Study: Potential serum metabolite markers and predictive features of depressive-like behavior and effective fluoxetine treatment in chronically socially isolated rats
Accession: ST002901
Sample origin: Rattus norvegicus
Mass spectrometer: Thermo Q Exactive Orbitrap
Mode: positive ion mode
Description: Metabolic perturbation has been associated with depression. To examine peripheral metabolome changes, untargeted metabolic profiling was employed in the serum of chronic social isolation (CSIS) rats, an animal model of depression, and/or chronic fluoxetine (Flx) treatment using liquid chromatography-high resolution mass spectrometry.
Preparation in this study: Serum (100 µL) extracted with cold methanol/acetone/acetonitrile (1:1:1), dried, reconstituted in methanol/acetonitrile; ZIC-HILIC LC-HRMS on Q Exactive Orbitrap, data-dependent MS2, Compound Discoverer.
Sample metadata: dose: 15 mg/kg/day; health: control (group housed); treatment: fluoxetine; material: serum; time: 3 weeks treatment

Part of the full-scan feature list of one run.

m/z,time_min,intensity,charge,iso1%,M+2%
83.0686,26.62,9.7e4,-,-,-
83.0532,26.62,9.0e4,-,-,-
83.0805,26.62,5.3e4,-,-,-
193.1431,26.62,2.0e4,-,-,-
106.0524,26.68,5.1e4,-,-,-
133.0631,26.68,3.4e4,-,-,-
165.9252,26.68,2.6e4,-,-,-
125.0151,26.90,1.6e5,-,-,-
83.0519,26.90,9.0e4,-,-,-
83.0698,26.90,7.2e4,-,-,-
60.0446,26.96,3.8e5,-,-,-
64.0159,27.01,6.1e5,-,-,-
132.1020,27.01,5.7e5,-,-,-
74.0600,27.01,1.8e5,-,-,-
74.0964,27.18,1.2e6,-,-,-
88.0756,27.23,5.7e5,-,-,-
88.0392,27.23,4.4e5,-,-,-
123.0853,27.29,9.6e5,-,-,-
82.0480,27.29,3.6e5,-,-,-
130.0861,27.29,3.5e5,-,-,-
130.1588,27.29,3.2e5,-,-,-
141.1133,27.29,1.8e5,-,-,-
133.0632,27.29,2.6e4,-,-,-
132.1017,27.35,7.6e5,-,-,-
146.9801,27.35,5.6e5,-,-,-
107.0603,27.35,4.5e4,-,-,-
183.9885,27.35,4.4e4,-,-,-
354.9307,27.35,4.0e4,-,-,-
328.9145,27.35,3.9e4,-,-,-
136.9998,27.35,2.3e4,-,-,-
139.9984,27.35,2.1e4,-,-,-
97.0633,27.35,2.0e4,-,-,-
84.0806,27.40,6.4e5,-,-,-
83.0568,27.40,1.9e5,-,-,-
100.0721,27.40,3.6e4,-,-,-
61.0398,27.46,1.1e6,-,-,-
115.0864,27.46,2.2e4,-,-,-
83.0519,27.57,9.2e4,-,-,-
133.0632,27.57,2.8e4,-,-,-
83.0401,27.62,6.3e4,-,-,-
83.0516,27.74,9.2e4,-,-,-
67.0417,27.79,2.3e5,-,-,-
74.0964,27.85,7.5e5,-,-,-
123.0853,27.85,6.7e5,-,-,-
105.0422,27.85,5.6e5,-,-,-
88.0391,27.85,5.4e5,-,-,-
64.0159,27.85,5.3e5,-,-,-
130.1589,27.85,2.5e5,-,-,-
114.0660,27.85,2.2e5,-,-,-
60.0558,27.85,1.4e5,-,-,-
141.1020,27.85,4.1e4,-,-,-
238.1038,27.85,3.6e4,-,-,-
110.5216,27.85,2.6e4,-,-,-
84.0806,27.90,6.5e5,-,-,-
108.0680,27.90,4.2e5,-,-,-
131.5334,27.90,3.2e4,-,-,-
60.0446,28.01,9.2e5,-,-,-
83.0576,28.01,7.3e5,-,-,-
83.0519,28.01,1.0e5,-,-,-
133.0631,28.01,2.5e4,-,-,-
121.0394,28.01,2.4e4,-,-,-
84.0573,28.07,7.8e5,-,-,-
132.1017,28.07,7.3e5,-,-,-
232.9883,28.07,2.7e4,-,-,-
61.0479,28.18,4.0e4,-,-,-
83.0578,28.24,7.4e5,-,-,-
83.0521,28.30,1.4e5,-,-,-
72.0808,28.35,1.8e5,-,-,-
130.0861,28.41,4.0e5,-,-,-
83.0400,28.41,8.8e4,-,-,-
199.9749,28.41,3.7e4,-,-,-
130.5332,28.41,3.5e4,-,-,-
133.0632,28.41,3.5e4,-,-,-
782.5661,28.41,2.5e4,-,-,-
140.0105,28.41,2.5e4,-,-,-
94.0651,28.41,2.2e4,-,-,-
109.0222,28.41,2.2e4,-,-,-
229.1986,28.41,2.0e4,-,-,-
144.9822,28.46,6.8e5,-,-,-
110.0199,28.46,3.0e5,-,-,-
83.0802,28.46,8.8e4,-,-,-
106.0523,28.46,4.4e4,-,-,-
110.5216,28.46,3.3e4,-,-,-
146.1173,28.46,3.0e4,-,-,-
61.0398,28.69,1.7e6,-,-,-
118.0861,28.69,1.3e6,-,-,-
84.0573,28.69,1.1e6,1,5,-
83.0628,28.69,1.1e6,-,-,-
84.0806,28.69,8.7e5,1,7,-
86.0962,28.69,7.1e5,1,5,-
88.0392,28.69,7.0e5,-,-,-
116.0704,28.69,6.8e5,-,-,-
342.3359,28.69,5.3e5,-,-,-
130.0861,28.69,5.1e5,-,-,-
64.0159,28.69,4.4e5,-,-,-
82.0480,28.69,3.3e5,-,-,-
390.3359,28.69,1.5e5,-,-,-
144.1017,28.69,1.5e5,-,-,-
85.0670,28.69,1.1e5,-,-,-
81.0474,28.69,8.1e4,-,-,-
367.3392,28.69,7.4e4,-,-,-
70.0652,28.69,6.7e4,-,-,-
124.0887,28.69,5.7e4,-,-,-
758.5667,28.69,5.2e4,-,-,-
356.3515,28.69,3.9e4,-,-,-
786.5969,28.69,3.2e4,-,-,-
256.1748,28.69,2.9e4,-,-,-
109.5214,28.69,2.7e4,-,-,-
68.0496,28.69,2.6e4,-,-,-
133.0632,28.69,2.5e4,-,-,-
223.1062,28.69,2.1e4,-,-,-
102.0660,28.75,3.2e5,-,-,-
810.5977,28.75,3.0e4,-,-,-
101.0708,28.80,2.0e5,-,-,-
83.0811,28.80,9.8e4,-,-,-
191.9617,28.80,2.4e4,-,-,-
83.0578,28.86,9.9e5,-,-,-
366.3359,28.92,3.4e5,-,-,-
370.3671,28.92,2.9e5,1,24,-
343.3395,28.92,1.2e5,1,12,-
368.3517,28.92,1.2e5,1,29,-
106.0524,28.92,5.3e4,-,-,-
100.0721,28.92,4.1e4,-,-,-
391.3391,28.92,4.0e4,-,-,-
156.0419,28.92,3.4e4,-,-,-
174.9531,28.92,2.6e4,-,-,-
89.5065,28.92,2.4e4,-,-,-
277.2003,28.92,2.2e4,-,-,-
105.0445,28.92,2.1e4,-,-,-
60.0446,28.97,1.4e6,1,4,2
83.0699,28.97,1.1e5,-,-,-
83.0401,28.97,9.1e4,-,-,-
215.9794,28.97,3.7e4,-,-,-
144.9820,29.03,5.6e5,-,-,-
83.0522,29.03,1.4e5,-,-,-
83.0758,29.03,4.2e4,-,-,-
133.0632,29.03,2.2e4,-,-,-
74.0964,29.09,4.7e5,-,-,-
83.0682,29.09,9.9e4,-,-,-
111.0201,29.09,2.4e4,-,-,-
61.0398,29.14,1.7e6,1,2,-
132.1017,29.14,6.9e5,-,-,-
241.0013,29.14,2.2e4,-,-,-
172.9560,29.20,6.7e4,-,-,-
127.0388,29.20,3.0e4,-,-,-
84.0573,29.26,8.9e5,-,-,-
84.0442,29.26,1.2e5,-,-,-
213.9826,29.26,1.0e5,-,-,-
83.0805,29.26,8.2e4,-,-,-
83.0414,29.26,6.1e4,-,-,-
104.1068,29.31,1.7e6,-,-,-
145.0493,29.31,6.4e4,-,-,-
184.9328,29.31,2.9e4,-,-,-
110.5216,29.31,2.4e4,-,-,-
84.0573,29.37,8.0e5,-,-,-
106.0524,29.37,3.9e4,-,-,-
83.0403,29.43,7.6e4,-,-,-
83.0710,29.43,7.5e4,-,-,-
83.0629,29.48,6.3e5,-,-,-
83.0682,29.48,1.1e5,-,-,-
230.9146,29.48,2.7e4,-,-,-
97.0759,29.60,2.1e4,-,-,-
64.0159,29.65,3.2e5,-,-,-
83.0697,29.65,8.2e4,-,-,-
83.0686,29.71,8.7e4,-,-,-
118.0861,29.77,8.5e5,-,-,-
124.0886,29.77,2.2e4,-,-,-
124.0887,30.00,2.6e4,-,-,-
72.0807,30.06,1.3e5,-,-,-
84.0573,30.12,4.2e5,-,-,-
83.0789,30.12,2.1e4,-,-,-
130.0861,30.18,3.6e5,-,-,-
108.0680,30.18,3.6e5,-,-,-
118.1225,30.18,9.6e4,-,-,-
371.3705,30.18,5.8e4,1,24,-
129.1385,30.18,3.8e4,-,-,-
215.1251,30.18,2.1e4,-,-,-
340.3202,30.18,2.1e4,-,-,-
81.0479,30.24,3.2e4,-,-,-
118.0861,30.53,9.0e5,-,-,-
61.0398,30.53,7.2e5,-,-,-
88.0392,30.53,7.0e5,-,-,-
84.0573,30.53,3.9e5,-,-,-
123.0853,30.53,2.6e5,1,9,-
72.0808,30.59,1.4e5,-,-,-
130.0861,30.65,3.6e5,-,-,-
108.0680,30.65,3.5e5,-,-,-
106.0524,30.65,4.1e4,-,-,-
123.0804,30.65,2.2e4,-,-,-
84.0573,30.76,4.3e5,-,-,-
141.1020,30.76,2.3e4,-,-,-
61.0398,30.82,6.0e5,-,-,-
83.0560,30.82,9.1e4,-,-,-
83.0684,30.82,7.6e4,-,-,-
82.0480,30.88,2.7e5,-,-,-
83.0402,30.94,3.9e4,-,-,-
81.0424,31.00,4.2e4,-,-,-
84.0573,31.06,4.5e5,-,-,-
83.0690,31.06,7.7e4,-,-,-
133.0632,31.11,2.0e4,-,-,-
118.0861,31.17,8.4e5,-,-,-
88.0392,31.17,7.3e5,-,-,-
108.0680,31.17,4.0e5,-,-,-
123.0804,31.17,2.4e4,-,-,-
104.1068,31.29,5.5e5,-,-,-
83.0579,31.41,4.6e5,-,-,-
67.0417,31.41,1.6e5,-,-,-
106.0524,31.41,4.2e4,-,-,-
61.0399,31.59,4.9e5,-,-,-
83.0516,31.59,7.3e4,-,-,-
83.0811,31.59,3.0e4,-,-,-
60.0446,31.71,3.4e5,-,-,-
118.0861,32.06,9.3e5,-,-,-
342.3358,32.06,5.1e5,1,24,-
60.0446,32.06,5.0e5,-,-,-
366.3358,32.06,3.1e5,-,-,-
370.3671,32.06,2.8e5,1,24,-
390.3357,32.06,1.6e5,-,-,-
67.0417,32.06,1.5e5,-,-,-
118.1224,32.06,1.3e5,-,-,-
88.1118,32.06,1.1e5,-,-,-
368.3515,32.06,1.1e5,1,25,-
79.9898,32.06,4.8e4,-,-,-
129.1384,32.06,4.5e4,-,-,-
156.0419,32.06,3.7e4,-,-,-
146.1172,32.06,2.3e4,-,-,-
162.1122,32.06,2.2e4,-,-,-
130.0861,32.12,4.5e5,-,-,-
108.0680,32.12,3.7e5,-,-,-
72.0808,32.12,1.6e5,-,-,-
100.0721,32.12,3.4e4,-,-,-
114.0548,32.12,2.9e4,-,-,-
104.1068,32.18,9.8e5,-,-,-
124.0885,32.18,2.3e4,-,-,-
84.0573,32.30,4.6e5,-,-,-
141.1020,32.30,3.3e4,-,-,-
108.0680,32.36,3.7e5,-,-,-
83.0686,32.36,7.8e4,-,-,-
83.0402,32.42,4.2e4,-,-,-
118.0861,32.47,8.8e5,-,-,-
104.1068,32.47,8.3e5,-,-,-
72.0807,32.47,1.7e5,-,-,-
83.0525,32.53,6.0e4,-,-,-
82.0480,32.71,2.3e5,-,-,-
104.1068,32.77,4.9e5,-,-,-
